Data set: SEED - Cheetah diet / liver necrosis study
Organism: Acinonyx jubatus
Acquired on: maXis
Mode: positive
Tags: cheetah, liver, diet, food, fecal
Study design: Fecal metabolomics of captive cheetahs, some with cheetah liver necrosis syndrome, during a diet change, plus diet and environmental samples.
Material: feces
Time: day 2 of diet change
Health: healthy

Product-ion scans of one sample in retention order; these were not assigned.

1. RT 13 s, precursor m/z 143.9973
72.0828 [122]
84.0813 [1000]
84.9600 [377]
102.9700 [62]

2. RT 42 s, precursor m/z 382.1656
84.9599 [79]
138.0232 [69]
156.0334 [143]
174.0445 [63]
184.0287 [1000]
185.0321 [57]
202.0393 [947]
203.0420 [69]
220.0495 [386]
283.0973 [201]

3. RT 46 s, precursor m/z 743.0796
122.0568 [199]
123.0630 [57]
644.0117 [1000]
645.0118 [146]
646.0146 [46]

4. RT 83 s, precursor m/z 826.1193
188.0710 [427]
205.0977 [133]
622.0292 [1000]
623.0331 [143]

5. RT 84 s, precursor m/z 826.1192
188.0714 [437]
205.0992 [200]
622.0268 [1000]
623.0319 [123]

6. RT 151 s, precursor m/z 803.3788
187.1089 [1000]
188.1112 [168]
199.1068 [139]
318.1248 [134]
367.2002 [173]
385.2072 [601]
419.1778 [318]
599.2627 [185]
617.2801 [344]
803.3769 [651]

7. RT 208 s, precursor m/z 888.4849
199.1445 [513]
229.1552 [456]
230.1126 [544]
330.1983 [367]
331.1638 [458]
559.2914 [373]
642.3286 [468]
660.3353 [1000]
661.3408 [291]
888.4885 [594]

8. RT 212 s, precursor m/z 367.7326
86.0976 [93]
148.0762 [281]
157.1353 [73]
166.0867 [1000]
181.1060 [103]
207.1278 [90]
209.1019 [70]
228.0332 [95]
235.1177 [138]
306.1594 [68]

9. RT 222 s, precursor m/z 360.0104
86.0980 [209]
166.0891 [62]
175.1275 [62]
180.1044 [69]
192.1021 [61]
206.1177 [1000]
207.1222 [80]
217.1393 [60]
218.1186 [129]
235.1452 [349]

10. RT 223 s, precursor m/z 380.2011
124.0769 [150]
180.1028 [1000]
181.1066 [109]
303.1693 [65]

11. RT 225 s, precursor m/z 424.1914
124.0770 [70]
126.0224 [57]
180.1031 [1000]
181.1032 [155]
208.0988 [78]
255.2110 [43]
303.1690 [165]

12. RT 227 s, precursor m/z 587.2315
427.1563 [77]
453.2623 [132]
469.1451 [108]
487.1660 [366]
488.1710 [145]
505.1797 [1000]
506.1809 [225]
523.1843 [119]
527.1587 [116]
584.3534 [115]

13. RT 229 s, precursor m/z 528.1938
196.9438 [48]
214.9538 [47]
427.1453 [46]
469.1574 [47]
487.1685 [443]
488.1717 [74]
505.1792 [1000]
506.1822 [269]
507.1790 [67]
523.1927 [51]

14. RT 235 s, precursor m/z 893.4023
271.2069 [120]
295.2056 [44]
313.2154 [107]
331.2282 [1000]
332.2317 [218]
349.2383 [408]
350.2417 [84]

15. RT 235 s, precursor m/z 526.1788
369.1785 [50]
387.1851 [88]
405.1965 [98]
485.1531 [526]
486.1558 [134]
487.1490 [51]
503.1631 [1000]
504.1660 [234]
505.1639 [82]
521.1719 [42]

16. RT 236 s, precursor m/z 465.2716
153.0650 [58]
170.0929 [219]
197.1405 [110]
224.1042 [66]
241.1310 [313]
285.1599 [231]
343.1656 [183]
344.1730 [1000]
345.1770 [165]
465.2715 [497]

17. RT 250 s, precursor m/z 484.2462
241.1318 [49]
243.1384 [62]
299.1422 [41]
345.1454 [42]
358.1263 [42]
359.1596 [1000]
360.1635 [286]
361.1668 [80]
481.2928 [137]

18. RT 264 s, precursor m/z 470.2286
180.1038 [77]
311.2021 [93]
345.1448 [1000]
346.1481 [209]
347.1554 [45]
369.2437 [200]

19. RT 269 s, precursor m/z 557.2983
124.0759 [85]
162.0917 [179]
206.0821 [1000]
223.1085 [471]
273.1241 [109]
291.1328 [386]
396.1931 [129]
414.2019 [210]
467.1492 [112]
485.1559 [128]

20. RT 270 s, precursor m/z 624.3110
540.0068 [107]
622.0291 [1000]

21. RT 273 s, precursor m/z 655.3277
301.1553 [562]
305.1485 [254]
407.1827 [273]
468.2147 [1000]
500.2382 [269]
530.2522 [954]
587.2828 [354]
605.2980 [505]
623.3077 [879]
624.3047 [421]

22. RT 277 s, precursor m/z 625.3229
477.9917 [56]
540.0066 [136]
558.0154 [43]
622.0294 [1000]
623.0317 [280]

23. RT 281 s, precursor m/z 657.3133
180.1026 [1000]
181.1058 [208]
301.1549 [243]
303.1698 [583]
308.1126 [699]
309.1154 [191]
414.2021 [232]
468.2151 [381]
532.2321 [429]
533.2319 [186]

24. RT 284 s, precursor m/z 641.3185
180.1020 [1000]
206.0825 [547]
208.0975 [252]
280.1184 [176]
293.1508 [166]
303.1711 [507]
308.1122 [726]
309.1174 [198]
398.2079 [682]
399.2102 [194]

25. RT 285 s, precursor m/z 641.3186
162.0919 [171]
180.1017 [1000]
206.0814 [871]
208.0972 [205]
280.1199 [187]
303.1688 [339]
308.1141 [961]
309.1161 [166]
398.2087 [379]
517.2198 [201]

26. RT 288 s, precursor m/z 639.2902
180.1017 [1000]
273.1615 [316]
303.1726 [592]
308.1135 [958]
373.1253 [393]
374.1276 [350]
393.1663 [329]
398.2098 [619]
498.2084 [427]
516.2296 [337]

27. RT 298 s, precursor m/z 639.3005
223.1090 [833]
301.1560 [961]
302.1581 [268]
329.1491 [275]
413.1686 [238]
429.1659 [873]
431.1817 [1000]
432.1888 [337]
516.2340 [444]
639.3040 [233]

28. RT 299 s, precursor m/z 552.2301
393.2123 [760]
395.2261 [588]
411.2199 [917]
412.2244 [341]
413.2372 [1000]
429.2301 [417]
493.1961 [760]
509.1882 [362]
511.1988 [423]
527.1925 [396]

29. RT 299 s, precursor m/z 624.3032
273.1602 [40]
374.1304 [53]
477.9897 [44]
498.2063 [60]
540.0057 [107]
622.0289 [1000]

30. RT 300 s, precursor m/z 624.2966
374.1301 [44]
477.9900 [50]
498.2057 [50]
540.0069 [132]
622.0288 [1000]

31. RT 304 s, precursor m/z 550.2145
411.2216 [343]
429.2325 [413]
447.2437 [726]
448.2466 [228]
509.1873 [450]
510.1929 [127]
527.1995 [1000]
528.2014 [298]
529.2022 [97]
545.2105 [296]

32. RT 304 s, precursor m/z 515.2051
142.9389 [509]
170.0932 [44]
395.2565 [1000]
396.2585 [284]
397.2695 [57]
417.2377 [97]
435.2466 [126]
515.2047 [81]

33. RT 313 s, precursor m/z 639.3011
271.1464 [80]
273.1591 [49]
301.1558 [1000]
302.1612 [179]
413.1717 [70]
431.1817 [408]
432.1863 [113]
521.2792 [41]
639.3088 [48]

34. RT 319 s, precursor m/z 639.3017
301.1553 [1000]
302.1596 [154]
329.1504 [192]
401.1766 [136]
429.1674 [451]
430.1714 [126]
431.1839 [357]
516.2372 [248]
637.2864 [168]
639.2999 [264]

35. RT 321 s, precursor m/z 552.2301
395.2265 [723]
396.2292 [222]
413.2371 [915]
414.2401 [225]
431.2486 [354]
493.1935 [903]
494.1965 [224]
511.2038 [1000]
512.2064 [294]
529.2119 [920]

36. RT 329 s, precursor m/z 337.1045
124.0758 [141]
138.0920 [44]
180.1026 [1000]
181.1058 [106]
204.0335 [240]
222.0443 [285]
224.0610 [53]
240.0552 [249]
258.0648 [79]
329.1169 [166]

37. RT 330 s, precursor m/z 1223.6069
347.1265 [42]
508.2124 [48]
615.3170 [47]
631.2800 [1000]
632.2852 [332]
633.2856 [111]
637.2964 [63]
1223.6101 [382]

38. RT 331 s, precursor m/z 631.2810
185.0056 [281]
212.0190 [371]
258.0239 [1000]
259.0266 [140]
329.1178 [410]
347.1280 [605]
365.1392 [406]
452.1880 [131]
508.2131 [249]
631.2803 [759]

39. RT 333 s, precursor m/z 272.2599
81.0692 [72]
139.0393 [70]
140.0417 [123]
153.0565 [82]
154.0587 [260]
209.1169 [285]
210.1205 [1000]
211.1231 [157]
224.2381 [137]
254.2504 [173]

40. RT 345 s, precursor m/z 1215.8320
823.5390 [1000]
824.5428 [521]
825.5464 [146]

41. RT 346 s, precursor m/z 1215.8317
435.2493 [335]
436.2502 [91]
819.5074 [664]
820.5121 [675]
821.5212 [1000]
822.5250 [444]
823.5285 [213]
824.5327 [88]
825.5255 [364]
826.5306 [192]

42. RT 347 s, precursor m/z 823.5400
413.2688 [295]
429.2398 [388]
430.2398 [375]
435.2499 [1000]
624.3735 [280]
624.8687 [601]
625.3751 [350]
805.5250 [331]
820.5130 [498]
821.5215 [739]

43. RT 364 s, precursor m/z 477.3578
165.0919 [173]
395.2238 [198]
413.2356 [282]
415.2790 [235]
431.2475 [1000]
432.2541 [279]
437.2583 [103]
449.2562 [478]
450.2650 [181]
467.2682 [102]

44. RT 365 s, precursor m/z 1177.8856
339.2694 [73]
357.2801 [1000]
358.2831 [331]
359.2863 [41]
375.2901 [241]
376.2935 [63]
785.5926 [204]
786.5960 [113]

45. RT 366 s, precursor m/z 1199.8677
415.2831 [1000]
416.2866 [253]
417.2896 [41]
433.2936 [131]
807.5750 [202]
808.5779 [106]

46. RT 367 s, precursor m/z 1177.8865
339.2694 [88]
357.2802 [1000]
358.2833 [367]
359.2864 [46]
375.2903 [254]
376.2935 [68]
785.5929 [203]
786.5964 [111]

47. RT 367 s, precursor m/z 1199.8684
413.2676 [130]
415.2832 [1000]
416.2864 [257]
417.2896 [40]
433.2937 [132]
807.5750 [186]
808.5787 [100]

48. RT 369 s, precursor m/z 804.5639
357.2802 [61]
413.2673 [1000]
414.2703 [255]
415.2820 [273]
416.2869 [45]

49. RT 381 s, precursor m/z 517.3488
437.2739 [118]
455.2905 [272]
456.3016 [83]
473.2920 [167]
474.2937 [49]
491.3067 [99]
492.3115 [77]
509.3187 [141]
515.3359 [245]
517.3506 [1000]

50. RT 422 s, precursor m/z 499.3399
397.2415 [444]
415.2003 [54]
415.2536 [706]
416.2567 [185]
433.2622 [954]
434.2666 [189]
451.2731 [1000]
452.2766 [200]
453.2761 [70]
499.3387 [920]

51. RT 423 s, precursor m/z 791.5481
397.2449 [65]
415.2554 [514]
416.2596 [166]
433.2624 [629]
434.2662 [123]
435.2695 [55]
451.2732 [1000]
452.2762 [287]
453.2798 [78]
791.5522 [555]

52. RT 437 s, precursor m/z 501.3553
499.3521 [61]
501.3556 [1000]

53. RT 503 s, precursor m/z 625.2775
477.9903 [51]
540.0071 [134]
622.0289 [1000]
623.0317 [273]

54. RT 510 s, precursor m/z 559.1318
223.0659 [35]
224.0643 [53]
225.0587 [61]
281.0495 [32]
285.0104 [26]
300.0636 [38]
301.0571 [37]
355.0715 [33]
357.0680 [87]
559.1316 [1000]

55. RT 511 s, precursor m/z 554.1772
223.0637 [818]
225.0440 [573]
281.0551 [229]
285.0111 [440]
299.0621 [573]
355.0700 [1000]
356.0686 [335]
357.0674 [214]
551.6321 [855]
552.6317 [268]

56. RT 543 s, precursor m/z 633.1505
223.0640 [58]
224.0641 [37]
225.0598 [30]
285.0081 [30]
299.0646 [49]
301.0601 [44]
355.0683 [66]
356.0721 [52]
357.0688 [133]
633.1500 [1000]

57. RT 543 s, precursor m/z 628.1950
223.0646 [495]
225.0442 [206]
281.0523 [175]
285.0098 [427]
299.0628 [359]
355.0707 [1000]
356.0704 [427]
357.0676 [246]
359.0305 [223]
371.1023 [247]

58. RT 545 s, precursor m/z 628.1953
223.0642 [885]
225.0452 [308]
266.9994 [220]
285.0098 [587]
299.0633 [571]
341.0181 [244]
355.0702 [1000]
356.0730 [286]
357.0687 [250]
359.0293 [270]

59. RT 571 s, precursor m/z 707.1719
285.0079 [25]
299.0814 [18]
355.0715 [40]
356.0739 [34]
357.0651 [77]
361.0263 [47]
372.0969 [17]
373.1003 [33]
431.0847 [30]
707.1683 [1000]

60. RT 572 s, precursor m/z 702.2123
223.0652 [372]
281.0523 [228]
285.0075 [204]
299.0625 [454]
355.0703 [1000]
356.0703 [405]
357.0681 [333]
359.0294 [413]
371.1015 [336]
429.0899 [263]

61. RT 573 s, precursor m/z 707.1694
223.0640 [31]
299.0630 [30]
301.0596 [25]
355.0688 [42]
356.0740 [27]
357.0688 [56]
359.0257 [22]
361.0270 [40]
431.0901 [33]
707.1688 [1000]

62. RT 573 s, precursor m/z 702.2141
223.0640 [452]
281.0524 [168]
285.0105 [226]
299.0628 [453]
355.0711 [1000]
356.0713 [313]
357.0685 [174]
359.0287 [385]
371.1005 [265]
429.0894 [213]

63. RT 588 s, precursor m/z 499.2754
497.2787 [56]
497.3777 [91]
499.2726 [1000]

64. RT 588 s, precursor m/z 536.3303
253.0418 [748]
282.2814 [950]
283.2815 [259]
309.1060 [840]
310.1113 [186]
365.1699 [1000]
366.1689 [207]
383.1812 [135]
421.2300 [258]
499.2770 [341]

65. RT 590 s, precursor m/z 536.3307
253.0449 [225]
281.2985 [189]
282.2797 [1000]
283.2821 [255]
299.3086 [196]
309.1062 [126]
365.1674 [286]
366.1727 [76]
408.7844 [71]
499.2707 [143]

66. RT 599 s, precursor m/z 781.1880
299.0655 [84]
300.0627 [48]
355.0691 [162]
356.0721 [104]
357.0692 [142]
361.0190 [49]
371.1020 [50]
373.1010 [57]
429.0868 [52]
781.1880 [1000]

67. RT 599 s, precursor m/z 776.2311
223.0647 [239]
281.0516 [151]
299.0617 [368]
341.0184 [183]
355.0703 [1000]
356.0708 [292]
357.0691 [193]
359.0298 [352]
371.1016 [387]
429.0895 [232]

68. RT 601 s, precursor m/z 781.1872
223.0648 [45]
299.0625 [60]
355.0710 [114]
356.0709 [91]
357.0671 [122]
358.0695 [48]
359.0307 [40]
371.1024 [55]
373.1004 [51]
781.1872 [1000]

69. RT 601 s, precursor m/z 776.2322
223.0639 [377]
281.0511 [156]
285.0107 [194]
299.0618 [290]
355.0704 [1000]
356.0724 [297]
357.0680 [155]
359.0288 [200]
371.1001 [311]
429.0885 [228]

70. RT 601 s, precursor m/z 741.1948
149.0462 [425]
167.0565 [268]
239.0958 [288]
281.0519 [459]
299.0625 [1000]
301.0610 [225]
341.0174 [238]
344.9761 [221]
359.0294 [546]
415.0383 [291]

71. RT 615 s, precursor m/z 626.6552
355.0688 [53]
393.9716 [47]
478.9953 [52]
541.0088 [103]
542.0118 [53]
559.0139 [40]
622.0275 [42]
623.0315 [1000]
624.0342 [574]
625.0427 [130]

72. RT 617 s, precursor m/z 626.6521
190.9053 [78]
393.9732 [57]
478.9950 [73]
541.0131 [162]
542.0098 [86]
559.0199 [60]
622.0283 [93]
623.0325 [1000]
624.0370 [622]
625.0411 [83]

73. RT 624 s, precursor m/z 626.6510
190.9027 [126]
355.0691 [126]
394.9810 [45]
541.0139 [144]
542.0146 [94]
559.0170 [78]
622.0291 [79]
623.0300 [1000]
624.0327 [747]
625.0317 [150]

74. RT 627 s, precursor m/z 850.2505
223.0642 [206]
285.0116 [157]
299.0627 [271]
355.0706 [1000]
356.0712 [369]
357.0680 [148]
359.0292 [299]
371.1021 [399]
372.1026 [156]
429.0897 [280]

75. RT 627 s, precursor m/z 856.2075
299.0616 [115]
355.0717 [280]
356.0713 [209]
357.0670 [368]
358.0698 [141]
359.0292 [100]
361.0294 [97]
373.0963 [104]
431.0871 [91]
856.2064 [1000]

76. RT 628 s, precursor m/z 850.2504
223.0643 [209]
281.0515 [193]
299.0635 [281]
341.0188 [187]
355.0701 [1000]
356.0719 [358]
357.0691 [217]
359.0289 [292]
371.1002 [370]
429.0872 [241]

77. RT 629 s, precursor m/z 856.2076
223.0652 [168]
301.0620 [130]
355.0676 [274]
356.0709 [246]
357.0665 [444]
358.0697 [179]
360.0295 [117]
361.0317 [128]
371.1011 [123]
856.2067 [1000]

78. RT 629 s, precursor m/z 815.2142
167.0546 [187]
221.0851 [352]
239.0953 [293]
281.0504 [240]
285.0114 [296]
299.0630 [574]
355.0695 [1000]
356.0701 [354]
357.0713 [193]
359.0287 [233]

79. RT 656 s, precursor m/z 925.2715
223.0649 [170]
299.0614 [290]
355.0700 [1000]
356.0705 [366]
357.0695 [258]
359.0301 [381]
371.1009 [493]
372.1011 [189]
429.0890 [380]
445.1188 [185]

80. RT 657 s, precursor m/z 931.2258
355.0704 [510]
356.0713 [321]
357.0717 [316]
358.0672 [282]
361.0337 [165]
371.1010 [162]
372.0998 [164]
431.0862 [223]
929.2238 [1000]
931.2215 [888]

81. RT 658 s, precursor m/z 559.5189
557.4088 [79]
559.5172 [1000]

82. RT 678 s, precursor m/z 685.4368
353.2705 [6]
685.4355 [1000]

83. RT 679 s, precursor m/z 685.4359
685.4362 [1000]

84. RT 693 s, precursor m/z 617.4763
393.9687 [55]
455.9858 [43]
476.0043 [43]
477.9889 [51]
540.0106 [227]
558.0204 [71]
559.5182 [1000]
560.5211 [396]
561.5248 [40]
615.5775 [114]

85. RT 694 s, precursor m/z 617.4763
455.9893 [54]
475.9959 [54]
540.0095 [211]
558.0181 [54]
559.5179 [1000]
560.5211 [367]
561.5205 [70]
615.5822 [127]

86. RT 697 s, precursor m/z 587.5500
158.9632 [100]
587.5469 [1000]

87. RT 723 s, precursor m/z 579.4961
158.9638 [58]
216.9202 [102]
576.4188 [74]
577.3934 [65]
579.4953 [1000]

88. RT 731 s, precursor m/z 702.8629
90.9766 [91]
158.9639 [226]
226.9519 [1000]
280.8983 [56]
296.8744 [40]
362.9258 [126]
430.9130 [93]
